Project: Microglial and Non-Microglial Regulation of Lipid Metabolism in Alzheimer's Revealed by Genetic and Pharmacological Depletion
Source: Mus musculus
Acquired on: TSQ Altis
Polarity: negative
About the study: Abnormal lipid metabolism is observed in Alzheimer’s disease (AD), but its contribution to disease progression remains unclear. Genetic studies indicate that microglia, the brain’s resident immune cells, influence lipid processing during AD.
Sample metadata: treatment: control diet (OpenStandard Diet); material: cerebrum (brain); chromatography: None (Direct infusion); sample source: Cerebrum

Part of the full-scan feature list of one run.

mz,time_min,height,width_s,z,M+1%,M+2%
957.5,0.03,1.4e4,5,-,-,-
609.1,0.03,1.3e4,9,-,-,-
694.8,0.05,2.0e4,13,-,-,-
655.3,0.05,1.8e4,9,-,-,-
828.1,0.05,1.6e4,5,-,-,-
583.0,0.05,1.5e4,5,-,-,-
833.4,0.05,1.4e4,5,-,-,-
793.9,0.05,1.2e4,7,-,-,-
839.7,0.05,9.0e3,10,-,-,-
750.2,0.07,1.8e4,8,-,-,-
792.1,0.07,1.7e4,5,-,-,-
525.2,0.07,1.4e4,4,-,-,-
530.9,0.07,1.4e4,13,-,-,-
972.0,0.07,1.2e4,10,-,-,-
650.2,0.07,5.7e3,6,-,-,-
597.9,0.07,4.6e3,11,-,-,-
889.6,0.08,2.1e4,10,-,-,-
922.7,0.08,1.9e4,8,-,-,-
535.1,0.08,1.2e4,8,-,-,-
667.5,0.08,1.1e4,7,-,-,-
630.1,0.08,8.7e3,6,-,-,-
955.2,0.10,2.8e4,6,-,-,-
559.1,0.10,2.7e4,14,-,-,-
871.6,0.10,1.8e4,6,-,-,-
727.7,0.10,1.6e4,8,-,-,-
692.6,0.10,1.3e4,11,-,-,-
624.1,0.10,1.2e4,5,-,-,-
576.1,0.10,1.1e4,5,-,-,-
534.0,0.10,1.0e4,6,-,-,-
644.9,0.10,9.9e3,8,-,-,-
699.0,0.10,9.4e3,6,-,-,-
608.4,0.10,9.0e3,8,-,-,-
614.2,0.10,8.3e3,6,-,-,-
908.9,0.12,3.0e4,5,-,-,-
979.6,0.12,2.3e4,4,-,-,-
957.0,0.12,2.2e4,8,-,-,-
911.5,0.12,1.6e4,4,-,-,-
850.0,0.12,1.5e4,9,-,-,-
512.9,0.12,1.2e4,6,-,-,-
550.1,0.12,1.1e4,7,-,-,-
761.8,0.12,1.1e4,7,-,-,-
611.6,0.12,9.8e3,4,-,-,-
602.9,0.12,6.7e3,4,-,-,-
772.9,0.13,2.2e4,7,-,-,-
782.9,0.13,1.8e4,8,-,-,-
661.0,0.13,1.7e4,7,-,-,-
811.7,0.13,1.7e4,8,-,-,-
653.1,0.13,1.6e4,10,1,44,-
595.9,0.13,1.1e4,6,-,-,-
734.2,0.13,6.9e3,9,-,-,-
640.4,0.13,6.8e3,9,-,-,-
751.0,0.15,2.2e4,13,-,-,-
722.3,0.15,2.0e4,11,-,-,-
976.5,0.15,1.9e4,5,-,-,-
815.0,0.15,1.9e4,8,-,-,-
875.2,0.15,1.7e4,7,-,-,-
867.4,0.15,1.4e4,9,-,-,-
705.4,0.15,1.1e4,5,-,-,-
679.3,0.17,2.6e4,8,-,-,-
974.6,0.17,2.2e4,12,-,-,-
907.1,0.17,2.1e4,6,-,-,-
947.5,0.17,2.1e4,16,-,-,-
702.9,0.17,1.9e4,11,-,-,-
991.0,0.17,1.8e4,8,-,-,-
916.3,0.17,1.6e4,5,-,-,-
831.5,0.17,1.5e4,13,-,-,-
630.6,0.17,1.3e4,5,-,-,-
697.6,0.17,1.3e4,5,-,-,-
771.9,0.17,1.3e4,12,-,-,-
620.2,0.17,1.2e4,6,-,-,-
681.2,0.17,1.2e4,7,-,-,-
628.8,0.17,1.1e4,9,-,-,-
755.9,0.17,1.1e4,4,-,-,-
756.6,0.17,9.9e3,9,-,-,-
785.7,0.17,9.3e3,10,-,-,-
694.0,0.17,6.9e3,5,-,-,-
747.3,0.18,2.8e4,5,-,-,-
745.3,0.18,2.6e4,10,1,67,-
667.0,0.18,2.3e4,7,-,-,-
844.3,0.18,2.1e4,7,-,-,-
984.3,0.18,2.0e4,13,-,-,-
735.2,0.18,1.9e4,12,-,-,-
603.4,0.18,1.8e4,11,-,-,-
556.4,0.18,1.5e4,3,-,-,-
580.0,0.18,1.3e4,9,-,-,-
754.8,0.18,1.1e4,10,-,-,-
706.3,0.18,1.1e4,12,-,-,-
949.2,0.20,2.9e4,6,-,-,-
906.4,0.20,2.6e4,9,-,-,-
964.4,0.20,2.4e4,10,-,-,-
935.7,0.20,2.2e4,11,-,-,-
854.2,0.20,2.1e4,8,-,-,-
890.0,0.20,2.1e4,11,-,-,-
958.3,0.20,1.7e4,18,-,-,-
903.3,0.20,1.6e4,7,-,-,-
779.8,0.20,1.6e4,9,-,-,-
960.8,0.20,1.5e4,8,-,-,-
634.3,0.20,1.5e4,4,-,-,-
624.4,0.20,1.5e4,6,-,-,-
796.1,0.20,1.1e4,11,-,-,-
